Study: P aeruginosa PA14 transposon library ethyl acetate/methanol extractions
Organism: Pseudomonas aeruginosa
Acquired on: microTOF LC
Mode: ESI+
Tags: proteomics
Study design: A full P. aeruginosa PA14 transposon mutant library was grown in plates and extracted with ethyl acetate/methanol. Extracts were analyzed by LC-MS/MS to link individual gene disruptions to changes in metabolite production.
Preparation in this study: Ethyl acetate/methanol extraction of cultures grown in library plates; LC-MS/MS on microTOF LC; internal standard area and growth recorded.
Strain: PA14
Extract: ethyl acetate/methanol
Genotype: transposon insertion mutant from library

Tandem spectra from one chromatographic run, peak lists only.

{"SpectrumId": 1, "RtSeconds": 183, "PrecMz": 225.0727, "peaks": [[92.0471, 8.1], [108.0096, 11.4], [117.9736, 8.1], [120.0457, 9.2], [152.0539, 19.2], [156.9756, 9.4], [170.0630, 14.2], [179.0620, 100.0], [180.0619, 34.4], [181.0707, 11.4], [192.0079, 10.3], [197.0727, 21.7], [207.0574, 51.1], [208.0556, 16.9]]}

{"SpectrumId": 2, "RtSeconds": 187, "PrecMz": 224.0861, "peaks": [[120.0484, 4.3], [121.0536, 3.5], [130.0365, 4.3], [152.0514, 8.8], [170.0585, 7.6], [171.0639, 4.6], [178.1705, 3.7], [179.0621, 100.0], [180.0663, 22.7], [181.0760, 14.7], [197.0670, 18.2], [202.0277, 3.5], [207.0570, 44.9], [224.0859, 10.7]]}

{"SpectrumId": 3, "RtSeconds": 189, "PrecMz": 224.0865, "peaks": [[128.0370, 5.5], [130.0437, 10.6], [148.0192, 5.5], [150.0374, 6.5], [152.0432, 5.8], [153.0525, 4.3], [171.0620, 6.0], [178.0258, 4.9], [179.0615, 100.0], [180.0710, 10.2], [181.0789, 5.8], [197.0753, 12.3], [207.0558, 30.7], [208.0605, 12.1]]}

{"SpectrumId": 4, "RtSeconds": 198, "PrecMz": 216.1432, "peaks": [[111.0508, 11.5], [127.0225, 6.3], [159.0671, 100.0], [159.9194, 5.5], [160.0676, 32.5], [172.0714, 11.5], [174.0923, 5.0], [175.0608, 5.8], [186.0568, 6.8]]}

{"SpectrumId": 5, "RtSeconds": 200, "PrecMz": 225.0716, "peaks": [[92.0406, 4.4], [105.0357, 4.4], [152.0486, 19.7], [162.0058, 5.3], [163.0866, 4.6], [171.0590, 10.7], [178.0335, 4.4], [179.0607, 100.0], [180.0671, 22.0], [197.0745, 9.5], [198.0779, 6.2], [207.0559, 46.8], [208.0582, 37.7]]}

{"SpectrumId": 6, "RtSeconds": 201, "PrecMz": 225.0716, "peaks": [[129.0424, 4.3], [130.0436, 7.6], [140.0489, 4.8], [149.0211, 4.1], [159.0712, 4.1], [170.0594, 5.3], [171.0514, 5.3], [178.0375, 7.0], [179.0612, 100.0], [180.0615, 13.2], [197.0654, 4.4], [198.0787, 7.1], [207.0546, 27.8], [208.0594, 8.7]]}

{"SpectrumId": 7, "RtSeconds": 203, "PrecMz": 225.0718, "peaks": [[152.0467, 13.7], [153.0446, 6.3], [159.0682, 11.4], [160.0687, 2.9], [166.1297, 3.0], [168.1073, 3.6], [170.0635, 10.1], [171.0539, 5.7], [172.0714, 3.7], [179.0601, 100.0], [180.0638, 27.7], [197.0672, 15.6], [207.0567, 34.6], [208.0674, 3.1]]}

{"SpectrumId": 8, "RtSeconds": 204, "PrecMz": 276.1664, "peaks": [[108.0826, 9.3], [128.0527, 8.2], [146.0596, 8.5], [147.0748, 8.0], [159.0671, 19.4], [160.0736, 24.9], [175.0649, 57.6], [186.0587, 14.3], [188.0718, 25.2], [189.0609, 8.0], [212.1083, 11.1], [258.1498, 100.0], [259.1440, 11.7], [274.1818, 23.3]]}

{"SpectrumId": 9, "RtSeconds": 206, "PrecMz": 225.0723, "peaks": [[152.0504, 9.1], [153.0494, 4.9], [179.0612, 100.0], [180.0632, 19.3], [197.0703, 9.1], [207.0563, 35.7], [208.0584, 7.8]]}

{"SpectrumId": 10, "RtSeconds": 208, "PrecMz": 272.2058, "peaks": [[132.0793, 10.3], [146.0634, 10.7], [159.0653, 24.6], [160.0711, 26.8], [172.0777, 26.3], [174.0760, 14.7], [175.0652, 10.7], [176.0832, 10.7], [184.0714, 100.0], [185.0780, 30.8], [186.0910, 13.8], [188.0709, 15.2], [226.1253, 14.3], [270.1871, 94.3]]}

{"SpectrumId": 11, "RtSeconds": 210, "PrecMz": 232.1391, "peaks": [[146.0573, 30.2], [147.0695, 26.2], [153.1261, 3.7], [159.0704, 5.3], [172.0803, 4.6], [175.0639, 100.0], [176.0661, 28.6], [179.1072, 5.9], [186.0574, 4.6], [188.0690, 7.3], [190.0871, 5.7], [230.1593, 7.0]]}

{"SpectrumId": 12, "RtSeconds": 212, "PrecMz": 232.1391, "peaks": [[146.0610, 30.7], [147.0686, 34.7], [149.0365, 5.3], [154.0661, 5.5], [159.0665, 5.3], [162.0549, 6.3], [168.0653, 6.8], [175.0637, 97.9], [176.0642, 17.3], [186.0604, 9.3], [188.0711, 6.6], [189.0752, 9.9], [230.1495, 5.7], [232.1368, 100.0]]}

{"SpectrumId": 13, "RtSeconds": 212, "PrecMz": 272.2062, "peaks": [[144.0444, 8.9], [159.0661, 100.0], [160.0734, 16.8], [168.0838, 14.7], [172.0769, 22.0], [175.0596, 16.2], [184.0750, 31.2], [185.0830, 28.4], [201.1131, 10.7], [212.1484, 8.9], [214.0911, 10.4], [256.1715, 9.2], [270.1871, 85.3], [270.2863, 12.5]]}

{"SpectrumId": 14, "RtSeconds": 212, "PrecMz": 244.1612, "peaks": [[73.0276, 9.1], [124.1159, 8.0], [159.0683, 100.0], [160.0720, 16.6], [172.0757, 20.1], [175.0613, 11.0], [176.0663, 9.4], [180.1836, 8.0], [184.0818, 15.5], [185.0871, 14.7], [186.0786, 14.7], [200.0659, 10.4], [212.1064, 13.6], [242.1582, 11.0]]}

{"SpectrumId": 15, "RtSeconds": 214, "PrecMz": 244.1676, "peaks": [[116.0497, 11.4], [146.0613, 23.3], [159.0693, 100.0], [160.0681, 13.3], [170.0543, 16.2], [172.0773, 21.4], [173.0846, 23.8], [174.0843, 11.4], [175.0612, 40.5], [184.0803, 23.3], [186.0532, 13.3], [188.0798, 15.2], [212.1250, 17.6], [242.1553, 45.7]]}

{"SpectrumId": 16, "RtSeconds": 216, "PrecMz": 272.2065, "peaks": [[144.0519, 11.0], [159.0690, 99.7], [169.0831, 11.0], [172.0754, 45.2], [173.0848, 9.3], [175.0642, 22.5], [176.9213, 12.9], [184.0747, 49.6], [185.0851, 48.2], [186.0859, 13.7], [188.0697, 17.8], [198.0980, 10.1], [200.1107, 11.2], [270.1840, 100.0]]}

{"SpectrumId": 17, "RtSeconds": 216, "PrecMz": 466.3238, "peaks": [[158.0844, 22.8], [159.1202, 12.7], [209.1310, 21.4], [225.1640, 17.4], [227.1460, 33.3], [241.1883, 16.7], [243.1798, 15.3], [295.2348, 19.7], [319.2500, 18.1], [320.2389, 12.4], [337.2525, 100.0], [338.2543, 30.3], [412.2846, 55.6], [413.2778, 19.0]]}

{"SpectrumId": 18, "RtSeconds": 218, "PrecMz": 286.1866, "peaks": [[158.0566, 55.6], [159.0708, 100.0], [162.0549, 46.2], [172.0789, 63.7], [175.0648, 84.4], [176.0389, 20.6], [183.0699, 37.5], [184.0758, 89.4], [185.0848, 28.8], [187.0498, 26.2], [198.0926, 89.4], [226.1254, 22.5], [268.1632, 31.9], [270.1886, 46.9]]}

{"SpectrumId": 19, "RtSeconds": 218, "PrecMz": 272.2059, "peaks": [[149.8156, 6.7], [159.0699, 42.4], [160.0694, 7.1], [168.0774, 10.7], [169.0833, 8.5], [172.0765, 25.5], [173.0811, 13.5], [175.0651, 12.9], [184.0786, 40.6], [185.0853, 31.7], [186.0803, 13.7], [214.0884, 7.9], [249.9560, 7.1], [270.1869, 100.0]]}

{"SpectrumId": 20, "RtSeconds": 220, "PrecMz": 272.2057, "peaks": [[125.9621, 6.6], [147.0697, 6.6], [159.0691, 100.0], [160.0710, 16.6], [169.0919, 8.9], [171.0036, 7.7], [172.0768, 36.3], [173.0853, 6.4], [175.0621, 16.4], [184.0763, 44.7], [185.0837, 19.3], [186.0891, 16.2], [198.0900, 7.1], [270.1854, 91.8]]}

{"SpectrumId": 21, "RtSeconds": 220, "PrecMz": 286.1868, "peaks": [[104.0521, 13.0], [158.0573, 33.1], [159.0679, 48.1], [162.0552, 21.5], [172.0757, 34.1], [175.0650, 18.1], [184.0820, 34.8], [186.0869, 19.8], [198.0934, 61.8], [199.0938, 16.7], [222.0895, 13.3], [254.1487, 13.3], [270.1849, 71.3], [286.1836, 100.0]]}

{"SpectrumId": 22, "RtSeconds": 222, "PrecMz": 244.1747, "peaks": [[130.0656, 6.5], [144.0449, 4.5], [158.0580, 3.8], [159.0693, 92.5], [160.0741, 18.4], [162.0612, 3.8], [172.0768, 21.4], [173.0793, 9.9], [175.0621, 8.2], [184.0760, 16.3], [185.0809, 4.9], [186.0891, 21.0], [242.1575, 8.7], [244.1715, 100.0]]}

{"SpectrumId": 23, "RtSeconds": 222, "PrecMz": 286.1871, "peaks": [[146.0617, 13.6], [158.0631, 29.5], [159.0670, 100.0], [160.0751, 33.1], [162.0567, 39.3], [175.0640, 32.8], [184.0785, 30.2], [186.0838, 15.9], [198.0923, 37.3], [212.1044, 18.2], [240.1389, 31.2], [241.1474, 15.3], [270.1903, 54.2], [286.1832, 69.8]]}

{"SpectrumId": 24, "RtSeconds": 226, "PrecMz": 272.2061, "peaks": [[159.0695, 43.2], [160.0790, 5.7], [161.0747, 4.1], [172.0790, 20.0], [173.0817, 5.0], [175.0627, 4.6], [184.0762, 29.2], [184.1842, 2.8], [185.0841, 15.3], [186.0756, 3.9], [198.0911, 7.4], [200.1078, 4.1], [270.1877, 40.3], [272.2024, 100.0]]}

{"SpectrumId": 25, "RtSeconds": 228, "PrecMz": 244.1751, "peaks": [[158.0477, 4.7], [159.0694, 61.0], [160.0710, 7.3], [168.0824, 3.0], [172.0784, 11.6], [173.0876, 6.1], [175.0650, 7.8], [184.0787, 11.0], [185.0853, 3.1], [187.0892, 2.4], [199.0940, 3.0], [219.0793, 2.3], [242.1555, 8.9], [244.1720, 100.0]]}

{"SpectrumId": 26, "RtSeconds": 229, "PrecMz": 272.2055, "peaks": [[146.0624, 2.4], [159.0691, 31.7], [160.0717, 8.3], [168.0773, 5.2], [172.0774, 17.8], [173.0806, 8.3], [174.0849, 3.7], [175.0698, 3.5], [184.0765, 24.9], [185.0821, 15.3], [186.0950, 5.6], [268.1744, 3.4], [270.1862, 38.6], [272.2021, 100.0]]}

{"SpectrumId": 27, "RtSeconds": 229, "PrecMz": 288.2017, "peaks": [[146.0603, 9.9], [159.0692, 67.2], [160.0714, 11.6], [162.0553, 13.5], [172.0779, 19.8], [175.0649, 16.7], [184.0735, 26.8], [186.0601, 15.9], [188.0681, 9.7], [198.0914, 23.0], [240.1402, 14.7], [270.1851, 100.0], [271.1888, 17.4], [286.1799, 66.2]]}

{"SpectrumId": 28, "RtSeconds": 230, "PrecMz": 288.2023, "peaks": [[159.0679, 78.1], [160.0736, 5.9], [162.0530, 5.9], [172.0754, 9.2], [173.0830, 7.6], [175.0629, 21.7], [184.0777, 27.3], [185.0827, 9.2], [188.0681, 6.9], [198.0899, 20.3], [226.1254, 6.3], [270.1852, 100.0], [271.1884, 23.5], [286.1819, 37.9]]}

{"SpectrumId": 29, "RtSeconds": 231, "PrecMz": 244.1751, "peaks": [[130.0669, 8.9], [147.0666, 6.2], [158.0643, 6.5], [159.0684, 100.0], [160.0743, 11.8], [161.0795, 5.3], [169.0833, 5.6], [172.0770, 56.7], [173.0835, 19.6], [175.0652, 24.8], [184.0766, 16.3], [185.0884, 7.8], [198.0874, 9.2], [242.1544, 26.9]]}

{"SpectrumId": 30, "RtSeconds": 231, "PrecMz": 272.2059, "peaks": [[132.0817, 6.5], [158.0633, 8.9], [159.0678, 81.9], [160.0752, 25.1], [162.0630, 6.2], [168.0846, 10.7], [172.0764, 42.4], [173.0821, 7.6], [175.0625, 7.7], [184.0781, 81.2], [185.0829, 23.0], [186.0898, 10.4], [198.0901, 9.0], [270.1845, 100.0]]}

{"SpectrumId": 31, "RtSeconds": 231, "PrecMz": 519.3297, "peaks": [[153.1340, 2.1], [198.0915, 3.6], [214.1351, 3.6], [226.0871, 2.7], [239.1417, 3.3], [240.2272, 2.5], [258.1506, 18.7], [259.1592, 2.7], [260.1651, 100.0], [260.3031, 3.2], [261.1699, 14.5], [325.0720, 2.2], [430.9144, 2.2], [507.2195, 2.7]]}

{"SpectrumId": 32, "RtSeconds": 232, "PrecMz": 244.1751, "peaks": [[130.0661, 7.4], [145.0558, 6.2], [146.0662, 3.9], [147.0663, 15.0], [159.0678, 100.0], [160.0726, 18.7], [172.0784, 32.5], [173.0799, 9.9], [175.0654, 25.4], [184.0766, 19.5], [185.0830, 9.9], [186.0843, 6.2], [188.0729, 9.0], [242.1539, 18.1]]}

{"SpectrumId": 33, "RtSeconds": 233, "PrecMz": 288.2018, "peaks": [[159.0701, 100.0], [160.0680, 19.0], [162.0547, 29.8], [172.0737, 20.1], [174.0589, 17.8], [175.0640, 64.2], [176.0688, 14.0], [184.0753, 28.7], [185.0845, 18.2], [186.0844, 17.1], [188.0724, 45.9], [198.0890, 46.5], [199.0929, 19.0], [286.1812, 87.7]]}

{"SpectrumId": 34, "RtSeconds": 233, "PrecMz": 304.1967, "peaks": [[120.0426, 10.1], [158.0630, 15.3], [159.0644, 20.8], [172.0989, 11.0], [175.0592, 11.0], [176.0680, 30.5], [186.0571, 19.2], [188.0796, 11.4], [198.0948, 13.0], [202.1084, 11.4], [229.0964, 11.4], [277.1933, 11.4], [286.1803, 100.0], [287.1878, 12.0]]}

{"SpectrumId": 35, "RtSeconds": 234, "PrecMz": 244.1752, "peaks": [[130.0676, 3.1], [146.0558, 4.9], [158.0570, 7.7], [159.0687, 100.0], [160.0726, 13.2], [168.0788, 6.8], [172.0766, 30.7], [173.0805, 9.1], [175.0617, 7.2], [184.0762, 59.0], [185.0826, 30.7], [186.0769, 3.2], [198.0934, 2.3], [242.1543, 37.8]]}

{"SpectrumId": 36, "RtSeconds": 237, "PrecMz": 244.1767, "peaks": [[130.0638, 2.5], [158.0585, 2.3], [159.0694, 100.0], [160.0723, 19.4], [172.0766, 31.4], [173.0829, 6.6], [186.0640, 3.3], [242.1601, 2.6]]}

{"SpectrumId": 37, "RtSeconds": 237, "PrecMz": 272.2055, "peaks": [[155.0727, 3.4], [159.0690, 64.5], [160.0755, 9.7], [172.0766, 25.9], [173.0856, 3.6], [175.0626, 12.8], [184.0771, 31.6], [185.0827, 18.5], [186.0915, 7.7], [188.0662, 3.9], [198.0961, 4.2], [212.1160, 2.9], [270.1863, 41.5], [272.2016, 100.0]]}

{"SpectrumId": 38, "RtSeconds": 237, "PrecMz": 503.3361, "peaks": [[153.1262, 9.7], [162.0551, 4.4], [171.1369, 3.7], [244.1705, 100.0], [245.1761, 17.3], [246.1816, 3.5], [260.1661, 66.8], [261.1713, 9.0], [290.1618, 4.3], [302.0952, 5.0], [356.3122, 5.0], [431.7620, 4.4], [472.9225, 6.6], [487.1106, 4.0]]}

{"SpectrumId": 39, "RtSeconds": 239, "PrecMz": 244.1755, "peaks": [[109.8654, 5.7], [130.0652, 17.8], [132.0427, 7.4], [159.0699, 100.0], [160.0743, 18.0], [162.0549, 10.0], [172.0766, 51.9], [173.0817, 25.8], [175.0651, 11.4], [184.0749, 6.1], [186.0567, 41.3], [188.0712, 11.9], [200.0660, 9.1], [242.1621, 13.1]]}

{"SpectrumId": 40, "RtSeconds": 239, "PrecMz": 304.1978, "peaks": [[130.0680, 6.1], [159.0692, 31.5], [162.0561, 6.6], [172.0761, 6.4], [174.0548, 7.6], [175.0613, 10.9], [176.0672, 8.5], [183.0624, 9.1], [184.0753, 11.8], [185.0848, 6.3], [198.0917, 14.6], [240.1402, 7.1], [286.1814, 100.0], [287.1807, 26.8]]}

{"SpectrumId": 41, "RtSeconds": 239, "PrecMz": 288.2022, "peaks": [[146.0617, 24.8], [158.0605, 27.3], [159.0676, 100.0], [160.0762, 22.2], [162.0553, 30.9], [172.0785, 32.5], [175.0605, 80.0], [176.0656, 13.7], [183.0710, 14.1], [184.0771, 35.6], [185.0808, 18.6], [188.0722, 37.5], [198.0919, 27.6], [286.1800, 94.1]]}

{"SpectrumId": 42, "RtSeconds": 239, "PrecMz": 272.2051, "peaks": [[107.8769, 2.1], [159.0683, 31.6], [160.0698, 6.6], [168.0794, 4.3], [172.0758, 20.3], [173.0813, 5.1], [175.0634, 5.0], [176.0663, 2.3], [184.0770, 27.1], [185.0832, 12.7], [186.0875, 7.2], [198.0949, 3.9], [270.1872, 39.4], [272.2011, 100.0]]}

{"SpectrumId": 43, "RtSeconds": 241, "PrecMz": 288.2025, "peaks": [[146.0620, 14.7], [158.0589, 9.5], [159.0682, 51.7], [160.0752, 12.2], [162.0556, 17.6], [172.0799, 29.2], [174.0562, 9.7], [175.0609, 80.2], [176.0669, 11.5], [188.0678, 15.0], [198.0892, 25.5], [200.0999, 11.5], [241.1467, 13.8], [286.1800, 100.0]]}

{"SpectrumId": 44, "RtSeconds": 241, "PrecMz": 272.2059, "peaks": [[146.0634, 9.9], [159.0680, 100.0], [160.0755, 14.7], [168.0819, 12.0], [172.0765, 49.2], [173.0832, 16.0], [175.0661, 12.7], [176.0707, 8.4], [184.0755, 70.3], [185.0825, 27.8], [186.0925, 15.6], [198.0903, 8.7], [199.0934, 7.7], [270.1869, 77.1]]}

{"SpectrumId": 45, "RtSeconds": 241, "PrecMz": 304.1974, "peaks": [[118.0634, 6.4], [146.0587, 10.9], [159.0704, 6.8], [174.0574, 5.7], [175.0634, 29.0], [176.0683, 10.3], [184.0803, 7.0], [188.0736, 7.2], [202.0874, 10.6], [212.1102, 6.1], [214.0940, 7.2], [286.1785, 100.0], [287.1823, 16.7], [302.1721, 6.1]]}

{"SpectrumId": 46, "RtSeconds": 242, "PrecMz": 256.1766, "peaks": [[146.0621, 14.4], [158.0641, 27.1], [159.0676, 100.0], [160.0952, 8.2], [162.0520, 16.3], [172.0756, 26.5], [174.0541, 13.6], [175.0656, 58.0], [184.0767, 8.9], [186.0569, 87.1], [188.0703, 15.4], [198.0963, 8.6], [201.0679, 9.5], [256.1750, 13.0]]}

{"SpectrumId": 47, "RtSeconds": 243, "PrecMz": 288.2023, "peaks": [[147.0664, 23.0], [158.0610, 19.7], [159.0690, 100.0], [162.0576, 36.8], [172.0754, 32.0], [175.0650, 69.6], [176.0729, 23.0], [184.0770, 29.5], [185.0820, 21.4], [186.0892, 26.5], [188.0711, 22.5], [198.0929, 32.9], [202.0845, 27.7], [286.1823, 75.8]]}

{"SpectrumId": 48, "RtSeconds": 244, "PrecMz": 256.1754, "peaks": [[146.0608, 17.9], [159.0679, 54.9], [162.0553, 10.9], [168.0823, 10.1], [172.0723, 14.5], [175.0649, 32.9], [184.0814, 26.6], [185.0830, 7.1], [186.0561, 100.0], [188.0690, 9.2], [200.0657, 9.0], [201.0798, 9.7], [202.0820, 6.3], [256.1754, 20.0]]}

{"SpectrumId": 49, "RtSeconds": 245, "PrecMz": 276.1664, "peaks": [[146.0603, 6.9], [147.0695, 6.9], [159.0711, 21.0], [162.0581, 8.0], [175.0639, 100.0], [176.0669, 10.8], [178.0551, 4.8], [186.0894, 8.3], [188.0740, 13.8], [189.0771, 6.0], [202.0885, 14.1], [273.2050, 5.1], [274.1834, 56.1], [276.1624, 23.4]]}

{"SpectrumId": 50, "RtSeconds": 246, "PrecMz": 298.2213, "peaks": [[95.0868, 10.0], [158.0736, 8.3], [159.0748, 36.8], [160.0723, 16.6], [167.0431, 7.5], [172.0761, 52.1], [173.0858, 12.2], [184.0825, 8.3], [185.0804, 8.6], [188.0720, 8.6], [196.0750, 6.9], [263.0329, 11.1], [296.2031, 10.5], [298.2199, 100.0]]}

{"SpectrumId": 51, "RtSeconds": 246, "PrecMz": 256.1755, "peaks": [[130.0658, 8.9], [146.0615, 23.7], [147.0702, 7.1], [159.0678, 66.6], [160.0763, 6.3], [172.0764, 38.6], [173.0775, 7.6], [174.0638, 6.7], [175.0624, 82.0], [184.0764, 17.0], [185.0857, 16.6], [186.0572, 100.0], [200.0719, 8.8], [202.0824, 14.3]]}

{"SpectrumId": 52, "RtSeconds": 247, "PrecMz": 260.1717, "peaks": [[146.0622, 12.7], [147.0686, 25.3], [159.0683, 4.9], [172.0776, 2.9], [175.0650, 100.0], [176.0693, 15.5], [186.0574, 9.7], [188.0716, 25.4], [189.0785, 7.8], [258.1588, 4.8]]}

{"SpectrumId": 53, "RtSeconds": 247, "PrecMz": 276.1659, "peaks": [[144.0451, 6.8], [147.0706, 9.5], [158.0609, 7.1], [159.0674, 15.2], [162.0532, 8.6], [172.0756, 11.3], [175.0633, 68.5], [186.0933, 20.9], [188.0739, 24.2], [189.0754, 5.3], [202.0883, 12.2], [273.2034, 10.2], [274.1831, 100.0], [276.1637, 28.2]]}

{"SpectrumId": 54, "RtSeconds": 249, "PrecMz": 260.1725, "peaks": [[133.0537, 2.9], [146.0612, 13.6], [147.0694, 26.3], [175.0656, 100.0], [176.0685, 15.0], [186.0568, 6.0], [188.0725, 25.8], [189.0767, 4.9], [258.1658, 3.0]]}

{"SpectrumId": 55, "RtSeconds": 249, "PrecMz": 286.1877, "peaks": [[158.0622, 17.4], [159.0689, 100.0], [162.0578, 29.7], [172.0782, 24.6], [174.0575, 17.7], [175.0641, 59.7], [176.0688, 17.1], [183.0692, 28.2], [184.0764, 57.4], [185.0831, 22.0], [188.0728, 27.4], [198.0921, 38.4], [226.1239, 17.3], [284.2000, 14.1]]}

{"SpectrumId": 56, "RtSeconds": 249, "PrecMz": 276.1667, "peaks": [[146.0625, 12.3], [147.0712, 10.3], [159.0688, 23.1], [160.0688, 10.5], [162.0559, 12.3], [172.0783, 4.9], [173.0811, 4.7], [175.0638, 59.5], [176.0697, 7.2], [188.0729, 20.5], [202.0872, 4.8], [273.2062, 5.3], [274.1828, 100.0], [276.1662, 21.7]]}

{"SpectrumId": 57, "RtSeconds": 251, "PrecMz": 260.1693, "peaks": [[130.0669, 1.2], [133.0540, 1.3], [146.0624, 11.3], [147.0697, 14.4], [148.0736, 1.8], [162.0570, 1.1], [174.0574, 1.3], [175.0663, 49.6], [176.0689, 10.1], [188.0732, 17.6], [189.0779, 4.5], [260.1687, 100.0]]}

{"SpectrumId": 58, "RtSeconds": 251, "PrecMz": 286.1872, "peaks": [[146.0580, 22.4], [158.0641, 18.5], [159.0692, 100.0], [160.0758, 24.5], [162.0557, 31.5], [172.0778, 38.8], [175.0642, 70.4], [176.0746, 19.0], [183.0661, 28.1], [184.0786, 76.8], [185.0846, 17.7], [188.0742, 25.9], [198.0919, 88.4], [240.1401, 23.1]]}

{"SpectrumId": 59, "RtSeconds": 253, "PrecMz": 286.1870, "peaks": [[146.0612, 21.2], [158.0617, 33.4], [159.0694, 96.6], [162.0570, 52.8], [172.0766, 36.1], [175.0634, 58.8], [183.0688, 39.9], [184.0760, 66.2], [185.0814, 25.6], [186.0654, 46.8], [188.0725, 30.7], [198.0911, 100.0], [199.0964, 17.6], [226.1260, 15.4]]}

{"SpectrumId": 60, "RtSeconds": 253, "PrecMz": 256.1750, "peaks": [[146.0658, 16.3], [147.0672, 16.1], [159.0679, 43.8], [160.0760, 11.3], [168.0845, 13.6], [172.0760, 23.1], [175.0627, 70.8], [184.0754, 100.0], [185.0848, 52.1], [186.0569, 79.3], [188.0724, 25.6], [189.0785, 10.4], [202.0832, 14.8], [256.1723, 94.7]]}
